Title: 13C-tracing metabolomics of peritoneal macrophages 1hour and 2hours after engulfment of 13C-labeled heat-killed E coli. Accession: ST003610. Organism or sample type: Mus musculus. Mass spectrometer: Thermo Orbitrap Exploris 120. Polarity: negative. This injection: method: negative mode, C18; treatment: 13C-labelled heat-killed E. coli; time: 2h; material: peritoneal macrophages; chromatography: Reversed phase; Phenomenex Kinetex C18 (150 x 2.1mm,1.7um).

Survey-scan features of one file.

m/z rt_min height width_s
573.323 3.04 1.2e5 2
699.980 3.04 1.2e5 7
374.132 3.04 1.1e5 3
631.365 3.04 8.6e4 5
65.482 3.04 8.1e4 7
764.523 3.04 1.1e5 10
383.257 3.04 8.9e4 2
117.933 3.04 8.7e4 2
629.368 3.05 1.6e5 14
121.016 3.05 1.2e5 4
116.931 3.05 2.8e5 2
365.245 3.05 2.4e5 11
501.230 3.05 7.9e4 2
501.248 3.05 7.0e4 4
899.601 3.05 1.5e5 6
575.248 3.05 1.1e5 20
315.254 3.05 9.5e4 8
790.517 3.05 9.2e4 8
445.256 3.05 8.6e4 5
493.188 3.05 8.0e4 3
539.390 3.06 1.4e5 4
824.576 3.06 1.2e5 6
834.529 3.06 1.1e5 8
158.941 3.06 8.8e4 4
229.067 3.06 8.6e4 4
278.188 3.06 8.4e4 3
377.237 3.07 3.2e5 2
755.641 3.07 1.7e5 2
661.376 3.07 1.5e5 5
455.330 3.07 1.4e5 4
458.261 3.07 1.1e5 3
345.174 3.07 1.0e5 8
317.225 3.07 5.5e5 2
123.902 3.07 4.2e5 42
160.937 3.07 2.3e5 4
725.522 3.07 1.3e5 3
112.015 3.07 8.7e4 11
727.548 3.07 8.6e4 7
411.234 3.07 8.1e4 2
845.630 3.08 8.5e4 7
515.362 3.08 7.1e4 2
100.934 3.08 1.3e5 2
407.060 3.08 8.7e4 4
847.563 3.08 8.6e4 3
519.258 3.08 8.3e4 3
366.252 3.08 7.8e4 3
591.343 3.09 1.2e5 3
687.980 3.09 1.0e5 2
547.422 3.09 9.7e4 6
144.041 3.09 8.8e4 6
781.571 3.09 8.2e4 4
327.180 3.09 7.5e4 2
822.439 3.09 2.7e5 10
712.989 3.09 1.1e5 3
898.587 3.09 1.1e5 2
202.082 3.09 7.9e4 1
389.292 3.09 2.3e5 4
365.238 3.09 1.3e5 8
484.331 3.09 1.0e5 6
96.020 3.09 9.1e4 3
127.341 3.10 1.6e5 4
392.317 3.10 1.3e5 5
526.377 3.10 1.2e5 6
489.264 3.10 1.1e5 4
383.257 3.10 1.0e5 4
779.577 3.10 1.0e5 6
487.392 3.10 9.8e4 2
423.145 3.10 7.3e4 2
650.304 3.10 7.1e4 3
897.590 3.10 1.7e5 4
365.290 3.10 1.4e5 3
518.281 3.10 1.0e5 3
277.057 3.10 7.8e4 6
381.240 3.11 9.6e4 4
804.572 3.11 8.5e4 2
214.859 3.11 8.5e4 2
342.173 3.11 6.2e5 26
420.153 3.11 2.8e5 16
799.551 3.11 1.5e5 2
268.059 3.11 1.3e5 5
128.035 3.11 8.2e4 4
395.239 3.11 7.1e4 3
481.331 3.12 6.4e5 72
367.247 3.12 2.7e5 8
896.587 3.12 2.1e5 5
586.362 3.12 2.0e5 3
68.996 3.12 1.7e5 15
178.913 3.12 1.4e5 2
511.334 3.12 1.2e5 6
480.310 3.12 1.1e5 4
551.363 3.12 1.0e5 2
868.607 3.12 1.0e5 2
180.034 3.12 9.2e4 5
443.232 3.12 8.7e4 6
705.580 3.12 8.3e4 2
365.232 3.12 7.4e4 3
395.293 3.12 3.9e5 59
509.337 3.12 3.9e5 34
389.293 3.12 2.4e5 4
178.067 3.12 1.3e5 9
151.874 3.12 1.2e5 7
712.486 3.12 1.1e5 6
587.324 3.12 8.3e4 2
819.595 3.12 7.4e4 4
161.914 3.13 1.6e5 5
515.388 3.13 9.0e4 2
419.169 3.13 8.6e4 3
349.091 3.13 3.3e5 24
307.264 3.13 3.2e5 2
876.506 3.13 1.5e5 9
803.556 3.13 1.2e5 7
148.994 3.13 1.0e5 4
481.115 3.13 9.2e4 4
587.356 3.14 2.4e5 15
411.288 3.14 1.4e5 8
573.322 3.14 1.2e5 7
116.934 3.14 1.0e5 5
299.045 3.14 7.2e4 2
347.094 3.14 5.9e5 52
509.384 3.14 3.9e5 7
127.341 3.14 1.6e5 3
795.573 3.14 1.5e5 6
741.527 3.14 1.1e5 2
781.476 3.14 1.0e5 2
793.580 3.14 9.5e4 7
448.187 3.14 7.0e4 2
160.911 3.14 1.7e5 28
794.526 3.14 7.8e4 3
623.215 3.14 7.7e4 5
613.560 3.15 1.1e5 4
365.295 3.15 1.0e5 2
461.377 3.15 5.1e5 3
160.868 3.15 1.5e5 11
121.016 3.15 1.4e5 8
305.216 3.15 1.1e5 8
395.239 3.15 1.1e5 1
734.437 3.15 9.0e4 3
97.328 3.15 9.0e4 2
516.391 3.15 7.7e4 2
135.902 3.16 2.0e5 1
699.478 3.16 1.2e5 5
762.508 3.16 1.1e5 5
871.692 3.16 9.7e4 2
369.268 3.16 6.4e5 16
344.175 3.16 5.7e5 34
509.386 3.16 3.5e5 6
365.289 3.16 1.9e5 5
761.581 3.16 9.5e4 7
389.325 3.17 2.0e5 4
463.374 3.17 1.6e5 4
806.487 3.17 1.2e5 14
353.032 3.17 1.1e5 23
187.098 3.17 8.5e4 2
673.464 3.17 8.0e4 2
513.303 3.17 7.7e4 2
790.517 3.17 7.8e4 4
602.357 3.18 1.5e5 10
91.816 3.18 9.7e4 2
367.247 3.18 2.5e5 8
453.395 3.18 1.9e5 3
127.341 3.18 1.5e5 1
813.547 3.18 1.4e5 12
194.906 3.18 1.1e5 7
611.329 3.18 1.1e5 9
539.326 3.18 1.0e5 2
407.060 3.18 9.6e4 4
83.170 3.18 8.9e4 18
341.137 3.18 8.5e4 2
119.947 3.18 7.8e4 2
684.957 3.18 1.4e5 5
445.256 3.18 1.0e5 8
536.406 3.18 9.9e4 4
112.999 3.18 8.9e4 2
398.258 3.18 7.1e4 8
712.486 3.19 1.3e5 4
147.019 3.19 1.1e5 14
864.570 3.19 9.8e4 2
178.913 3.19 7.6e4 3
505.206 3.19 1.3e5 5
645.131 3.19 1.3e5 2
844.644 3.19 1.2e5 9
100.934 3.19 1.1e5 6
82.972 3.19 1.1e5 2
378.294 3.19 9.4e4 4
96.020 3.19 8.7e4 2
148.994 3.19 7.2e4 3
585.360 3.20 4.9e5 61
180.034 3.20 1.4e5 2
457.346 3.20 1.2e5 5
510.390 3.20 9.2e4 3
753.589 3.20 8.7e4 5
761.534 3.20 8.7e4 4
464.315 3.20 8.3e4 2
127.341 3.20 1.5e5 2
134.891 3.20 1.5e5 9
698.470 3.20 1.2e5 2
255.088 3.20 1.1e5 3
75.009 3.20 9.2e4 9
480.309 3.20 7.9e4 2
75.395 3.20 7.6e4 4
